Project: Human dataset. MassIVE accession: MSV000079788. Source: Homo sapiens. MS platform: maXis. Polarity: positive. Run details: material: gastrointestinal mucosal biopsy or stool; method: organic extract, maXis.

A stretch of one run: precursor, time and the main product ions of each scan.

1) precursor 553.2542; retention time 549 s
[553.2574,100]
[313.2049,24]
[124.9976,18]
[369.8560,18]
[301.2157,17]
[506.3625,17]
[504.3410,16]
[426.3323,16]
[113.0902,15]
[420.2346,14]
[424.7043,14]
[272.1410,14]
[197.0722,14]
[295.1587,13]

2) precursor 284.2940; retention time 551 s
[284.2943,100]
[102.0917,11]
[144.1344,11]
[116.1046,8]
[109.1012,6]
[179.8737,6]
[214.0804,5]
[93.0739,5]
[149.0928,5]
[186.1866,5]
[154.0739,5]
[192.8785,5]
[111.0804,4]
[173.1110,4]

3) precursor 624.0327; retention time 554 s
[622.0288,100]
[540.0051,15]
[558.0149,6]
[477.9883,6]
[393.9713,4]
[475.9903,4]
[455.9850,3]

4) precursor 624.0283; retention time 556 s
[622.0239,100]
[540.0013,13]
[477.9842,6]
[558.0112,5]
[393.9660,4]
[475.9889,4]
[455.9829,3]
[413.9734,3]

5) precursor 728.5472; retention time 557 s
[337.2683,100]
[339.2832,50]
[338.2722,22]
[392.2857,21]
[184.0707,17]
[340.2857,14]
[390.2682,14]
[307.2905,10]
[306.2756,9]
[294.3107,7]
[95.0810,7]
[109.0992,6]
[587.5290,6]
[393.2952,6]

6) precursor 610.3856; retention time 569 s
[425.3818,100]
[173.0138,53]
[426.3837,39]
[155.0067,36]
[439.3786,25]
[184.0668,24]
[438.3764,24]
[505.3419,18]
[260.0462,13]
[301.1281,12]
[106.0503,12]
[427.3889,12]
[289.2499,11]
[98.9800,11]

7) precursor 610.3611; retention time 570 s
[425.3655,100]
[426.3699,76]
[438.3580,31]
[154.9974,29]
[98.9751,20]
[173.0068,19]
[427.3690,14]
[505.3383,13]
[184.0656,13]
[439.3642,12]
[165.1502,12]
[238.2444,11]
[250.2467,10]
[279.1466,9]

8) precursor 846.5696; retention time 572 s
[184.0618,100]
[661.5718,70]
[662.5777,41]
[663.5820,10]
[352.2599,9]
[397.3413,8]
[605.5002,8]
[339.2656,8]
[659.5578,8]
[787.5745,7]
[185.0625,7]
[236.2187,7]
[659.4763,7]
[770.7444,6]

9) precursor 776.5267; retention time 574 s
[184.0681,100]
[591.5185,21]
[592.5237,15]
[185.0721,8]
[387.3473,6]
[387.2822,6]
[164.0059,5]
[774.5747,5]
[385.2619,5]
[146.9777,4]
[292.0941,4]
[593.5295,4]
[352.2737,4]
[171.0654,4]

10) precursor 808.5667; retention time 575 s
[146.9788,100]
[808.5666,98]
[184.0695,86]
[749.4952,68]
[625.5018,65]
[626.5075,39]
[750.4967,31]
[603.5267,31]
[604.5290,15]
[751.5043,9]
[185.0750,8]
[627.5150,8]
[147.9828,6]
[467.2423,5]

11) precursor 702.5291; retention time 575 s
[339.2824,100]
[184.0702,25]
[340.2854,23]
[364.2549,17]
[279.2630,15]
[266.2797,8]
[563.5263,6]
[438.2876,6]
[561.5119,5]
[341.2924,5]
[95.0838,5]
[149.1292,5]
[121.0973,4]
[135.1125,4]

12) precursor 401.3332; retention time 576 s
[401.3318,100]
[175.1049,33]
[157.1009,31]
[383.3242,25]
[159.1136,23]
[95.0828,22]
[115.9622,22]
[399.2981,21]
[184.0667,21]
[321.2079,20]
[365.3135,20]
[177.1247,16]
[199.1393,16]
[201.1266,16]

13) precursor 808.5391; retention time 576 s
[146.9740,100]
[184.0636,88]
[808.5389,75]
[625.4808,65]
[749.4670,60]
[626.4858,32]
[603.5020,28]
[750.4720,26]
[604.5068,14]
[627.4891,8]
[504.3209,6]
[751.4738,6]
[465.2163,6]
[265.2387,5]

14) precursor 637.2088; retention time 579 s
[581.1538,100]
[393.0262,39]
[525.0996,37]
[336.9726,36]
[582.1562,32]
[637.2069,31]
[526.1019,10]
[147.0941,8]
[469.0445,7]
[394.0288,6]
[583.1590,6]
[239.0103,5]
[337.9749,4]

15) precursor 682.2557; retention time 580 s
[582.1561,100]
[638.2119,81]
[581.1553,53]
[583.1586,47]
[526.1010,44]
[639.2125,42]
[393.0245,29]
[525.0970,28]
[637.2084,23]
[337.9745,17]
[394.0295,17]
[336.9724,16]
[584.1591,16]
[527.1044,11]

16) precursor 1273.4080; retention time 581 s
[637.2070,100]
[581.1533,39]
[638.2098,36]
[582.1547,13]
[639.2114,7]
[525.0987,6]

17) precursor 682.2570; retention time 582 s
[582.1551,100]
[638.2074,67]
[583.1588,55]
[581.1522,49]
[639.2133,39]
[637.2041,30]
[526.1047,28]
[525.0983,27]
[394.0295,22]
[393.0246,18]
[336.9705,16]
[337.9763,10]
[527.1053,8]
[395.0330,7]

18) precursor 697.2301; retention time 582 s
[659.1854,100]
[581.1519,32]
[660.1870,22]
[637.2064,20]
[638.2090,11]
[582.1566,9]
[525.0998,8]
[393.0267,7]
[336.9739,5]
[639.2126,3]

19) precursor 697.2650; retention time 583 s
[659.2184,100]
[581.1821,27]
[660.2220,19]
[637.2385,19]
[525.1254,10]
[638.2396,8]
[582.1852,6]
[393.0442,5]
[147.0993,5]
[336.9874,4]
[184.0534,3]

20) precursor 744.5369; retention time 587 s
[184.0691,100]
[603.5164,29]
[604.5192,15]
[605.5297,11]
[124.9959,6]
[339.2798,6]
[135.1104,5]
[185.0726,4]
[601.4911,4]
[221.2215,4]
[267.2610,3]

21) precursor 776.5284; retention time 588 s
[184.0688,100]
[591.5170,21]
[592.5276,11]
[339.2782,10]
[185.0744,9]
[385.2657,7]
[634.5709,7]
[387.2833,6]
[392.2718,6]
[264.2593,6]
[265.2618,5]
[124.9966,5]
[274.0857,4]
[389.2878,4]

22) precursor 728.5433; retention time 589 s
[337.2664,100]
[339.2819,39]
[338.2710,25]
[392.2833,17]
[587.5285,12]
[307.2926,11]
[184.0683,10]
[109.0991,9]
[294.3105,8]
[340.2858,8]
[390.2669,8]
[135.1141,6]
[123.1130,5]
[589.5341,4]

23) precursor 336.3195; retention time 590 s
[184.0687,100]
[264.2643,54]
[236.2295,52]
[124.9976,36]
[109.0966,25]
[265.2676,16]
[185.0762,15]
[319.2961,14]
[256.1182,13]
[301.3393,12]
[165.1237,12]
[104.1083,12]
[63.9487,11]
[229.1902,11]

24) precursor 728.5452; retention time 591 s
[337.2681,100]
[339.2833,41]
[338.2716,21]
[392.2856,15]
[184.0699,15]
[340.2899,12]
[307.2947,9]
[587.5301,8]
[390.2700,6]
[149.1293,6]
[263.2320,6]
[294.3089,5]
[135.1148,5]
[591.5226,5]

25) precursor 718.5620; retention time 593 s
[184.0717,100]
[577.5112,14]
[578.5175,11]
[185.0729,7]
[718.5665,6]
[125.0000,5]
[308.2916,5]
[339.2827,5]
[389.3035,5]
[508.0851,4]
[398.7215,3]
[579.5247,3]

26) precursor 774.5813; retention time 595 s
[184.0704,100]
[591.5248,22]
[185.0727,17]
[774.5901,6]
[195.0002,6]
[592.5313,6]
[339.2859,5]
[146.9786,5]
[124.9969,4]
[385.2635,4]
[121.0974,4]
[195.0970,3]
[732.4780,3]

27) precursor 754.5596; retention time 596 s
[184.0707,100]
[361.2680,36]
[613.5444,22]
[307.2914,16]
[133.0966,16]
[362.2672,13]
[146.9809,13]
[339.2789,11]
[203.1734,9]
[149.1254,9]
[121.0974,8]
[392.2876,8]
[338.2720,8]
[119.0837,7]

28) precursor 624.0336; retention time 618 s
[622.0306,100]
[540.0057,14]
[477.9901,5]
[558.0153,5]
[393.9712,4]
[475.9955,4]
[624.0331,4]

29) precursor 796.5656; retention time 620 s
[184.0695,100]
[146.9778,31]
[796.5610,21]
[613.4995,14]
[786.5909,10]
[737.5023,9]
[185.0750,9]
[339.2909,8]
[591.5264,8]
[131.0878,7]
[611.4453,7]
[749.4840,7]
[205.1921,6]
[207.9863,6]

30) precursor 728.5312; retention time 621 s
[337.2610,100]
[339.2751,37]
[338.2633,26]
[392.2778,20]
[184.0663,18]
[294.3054,13]
[307.2870,12]
[340.2796,10]
[587.5165,8]
[393.2812,7]
[390.2595,7]
[121.0947,5]
[263.2267,5]
[95.0804,4]

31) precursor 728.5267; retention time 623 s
[337.2595,100]
[339.2721,35]
[338.2623,34]
[392.2751,20]
[184.0652,19]
[307.2844,12]
[263.2254,9]
[340.2772,9]
[294.3041,8]
[587.5114,7]
[306.2680,7]
[135.1110,6]
[588.5175,5]
[149.1272,5]

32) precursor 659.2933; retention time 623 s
[659.2949,100]
[264.2595,4]
[184.0673,4]
[138.0504,3]
[168.0611,3]
[194.0785,3]
[657.7717,3]
[124.0098,3]
[270.2213,3]
[464.2353,3]
[656.3247,3]
[162.0713,3]
[381.2147,3]
[577.1906,3]

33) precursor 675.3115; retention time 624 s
[675.3127,100]
[184.0718,18]
[313.2695,8]
[279.2647,7]
[264.2711,5]
[643.3051,5]
[211.2093,5]
[620.2410,4]
[643.6479,4]
[310.1531,4]
[641.6978,4]
[146.9775,4]
[272.0144,4]
[377.1908,4]

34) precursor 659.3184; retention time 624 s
[659.3127,100]
[184.0691,16]
[204.0834,15]
[140.0687,9]
[186.0909,9]
[459.2540,9]
[379.7665,9]
[484.2361,9]
[107.0937,8]
[526.3850,8]
[213.1231,8]
[138.0517,8]
[275.2037,8]
[205.0924,8]

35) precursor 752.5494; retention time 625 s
[184.0716,100]
[185.0749,18]
[361.2707,14]
[613.5460,13]
[362.2731,12]
[203.1767,10]
[363.2851,10]
[186.0774,8]
[124.9974,7]
[750.5300,6]
[614.5552,6]
[107.0839,5]
[707.5042,5]
[339.2807,5]

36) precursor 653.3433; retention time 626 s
[653.3430,100]
[597.2794,21]
[184.0743,12]
[255.0806,10]
[367.2070,9]
[311.1414,9]
[447.1751,9]
[225.0689,7]
[341.3005,7]
[227.0834,6]
[283.2838,6]
[353.1921,6]
[621.3307,6]
[650.2596,5]

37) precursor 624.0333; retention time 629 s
[622.0293,100]
[540.0054,13]
[477.9890,5]
[558.0181,4]
[393.9692,4]
[475.9921,3]

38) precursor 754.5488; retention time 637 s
[184.0682,100]
[361.2616,24]
[363.2757,21]
[613.5276,20]
[392.2830,18]
[364.2796,9]
[93.0653,9]
[203.1751,8]
[109.0956,7]
[337.2668,7]
[185.0704,7]
[186.0805,6]
[307.2910,6]
[362.2642,6]

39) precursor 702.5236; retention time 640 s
[184.0687,100]
[339.2807,47]
[364.2508,11]
[340.2834,9]
[185.0720,7]
[279.2622,6]
[561.5106,5]
[659.2680,5]
[563.5266,3]
[265.2454,3]
[313.2683,3]
[266.2789,3]

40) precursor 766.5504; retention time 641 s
[184.0677,100]
[707.4802,54]
[146.9773,33]
[766.5467,28]
[708.4817,25]
[186.0734,15]
[341.2976,13]
[578.5078,12]
[763.5773,12]
[629.5283,11]
[185.0727,10]
[709.4911,10]
[95.0799,10]
[583.4926,10]

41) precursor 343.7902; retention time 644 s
[184.0754,100]
[264.2720,67]
[265.2767,18]
[125.0008,18]
[266.2769,13]
[264.3310,7]
[103.1279,6]
[201.1753,6]
[201.1302,6]
[185.0798,6]
[177.9588,6]
[247.2551,5]
[98.9995,5]
[256.2660,5]

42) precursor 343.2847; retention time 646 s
[264.2675,100]
[184.0732,98]
[125.0000,27]
[265.2710,23]
[256.2668,7]
[264.3217,7]
[166.0589,6]
[98.9827,6]
[73.0833,5]
[263.9333,5]
[104.1079,4]
[258.2612,4]
[246.1809,4]
[105.0328,4]

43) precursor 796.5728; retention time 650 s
[184.0707,100]
[146.9791,47]
[613.5061,27]
[796.5727,19]
[737.4966,15]
[738.4973,12]
[591.5170,9]
[655.5537,8]
[666.4587,7]
[794.5970,7]
[614.5105,6]
[608.5688,5]
[615.5146,5]
[204.0851,5]

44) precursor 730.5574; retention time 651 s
[337.2688,100]
[184.0709,77]
[339.2833,33]
[338.2715,28]
[392.2888,21]
[307.2951,15]
[340.2872,15]
[263.2290,13]
[587.5287,11]
[265.2469,10]
[135.1171,9]
[121.0984,9]
[668.4796,7]
[109.0981,7]

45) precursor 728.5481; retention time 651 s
[337.2697,100]
[339.2831,32]
[666.4741,30]
[542.4833,30]
[338.2720,25]
[543.4852,21]
[184.0708,21]
[667.4766,19]
[392.2850,15]
[307.2965,12]
[146.9803,12]
[725.5463,11]
[587.5298,9]
[263.2334,7]

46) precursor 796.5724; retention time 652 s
[184.0710,100]
[146.9795,26]
[796.5696,18]
[737.4973,14]
[613.5042,12]
[738.5100,8]
[124.9988,7]
[591.5291,6]
[614.5023,5]
[185.0758,5]
[385.2746,5]
[592.5308,4]
[614.4902,4]
[265.2530,4]

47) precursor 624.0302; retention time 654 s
[622.0258,100]
[540.0021,14]
[477.9858,7]
[558.0122,5]
[393.9688,4]
[475.9917,3]
[455.9852,3]

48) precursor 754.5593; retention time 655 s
[184.0712,100]
[363.2835,44]
[361.2700,17]
[146.9789,13]
[185.0736,11]
[392.2850,10]
[337.2722,10]
[364.2869,9]
[613.5409,9]
[124.9976,8]
[307.2960,8]
[573.4728,8]
[614.5445,7]
[393.2893,6]

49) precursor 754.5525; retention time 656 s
[184.0683,100]
[363.2807,34]
[364.2824,15]
[361.2665,15]
[362.2650,11]
[146.9781,10]
[392.2827,10]
[203.1721,9]
[294.3089,8]
[307.2920,8]
[365.2896,8]
[613.5435,7]
[308.2921,7]
[337.2599,7]

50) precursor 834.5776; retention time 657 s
[184.0688,100]
[834.5739,62]
[146.9788,38]
[775.5080,31]
[652.5803,28]
[651.5162,24]
[629.5269,18]
[647.5672,16]
[776.5082,15]
[774.5651,14]
[652.5167,14]
[777.5062,14]
[530.3387,13]
[575.4893,12]

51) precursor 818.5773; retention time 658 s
[184.0708,100]
[633.5720,14]
[185.0733,12]
[634.5757,7]
[186.0752,3]

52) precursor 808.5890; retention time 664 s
[184.0754,100]
[146.9825,14]
[625.5223,11]
[808.5895,8]
[749.5129,6]
[603.5390,4]
[626.5280,3]
[185.0776,3]

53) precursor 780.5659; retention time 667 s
[184.0768,100]
[146.9844,15]
[185.0818,7]
[599.5078,6]
[577.5283,5]
[186.0810,4]
[723.5043,4]
[780.5696,4]
[724.5088,3]
[125.0017,3]

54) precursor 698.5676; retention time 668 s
[339.2958,100]
[184.0760,49]
[135.1223,19]
[280.2777,16]
[364.2684,15]
[337.2771,14]
[247.2450,13]
[107.0846,13]
[149.1357,12]
[123.1290,11]
[279.2736,10]
[265.2525,10]
[252.2749,10]
[266.2896,9]

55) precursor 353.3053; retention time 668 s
[184.0762,100]
[185.0794,15]
[125.0014,13]
[264.2709,7]
[166.0657,3]
[109.1019,3]

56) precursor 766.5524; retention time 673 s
[184.0693,100]
[146.9787,39]
[707.4781,30]
[709.4919,21]
[766.5568,17]
[185.0727,15]
[186.0734,14]
[563.5228,12]
[708.4824,12]
[562.5152,9]
[135.1147,9]
[279.2617,8]
[561.5080,8]
[124.9962,7]

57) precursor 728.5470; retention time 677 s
[184.0707,100]
[337.2684,35]
[339.2840,13]
[392.2839,10]
[338.2712,9]
[307.2925,9]
[589.5432,6]
[393.2892,5]
[294.3100,5]
[340.2825,5]
[668.4821,5]
[544.4959,5]
[124.9974,4]
[146.9787,3]

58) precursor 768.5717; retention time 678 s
[184.0705,100]
[146.9790,37]
[709.5012,31]
[768.5745,25]
[707.4841,22]
[766.5592,18]
[710.5047,15]
[708.4898,14]
[711.5093,12]
[164.0064,9]
[627.5195,8]
[563.5317,8]
[185.0761,7]
[629.5394,7]

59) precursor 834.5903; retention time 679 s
[184.0723,100]
[834.5942,21]
[146.9810,18]
[651.5264,14]
[775.5219,12]
[629.5497,11]
[652.5926,10]
[776.5869,8]
[186.0760,7]
[652.5236,7]
[575.5106,5]
[185.0756,4]
[576.3486,4]
[650.5809,3]

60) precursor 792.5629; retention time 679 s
[605.5460,100]
[184.0723,72]
[606.5494,53]
[607.5522,14]
[185.0756,13]
[341.3025,13]
[265.2512,9]
[146.9795,8]
[339.2883,8]
[352.2841,8]
[109.0984,7]
[121.0991,7]
[267.2661,6]
[613.5159,5]
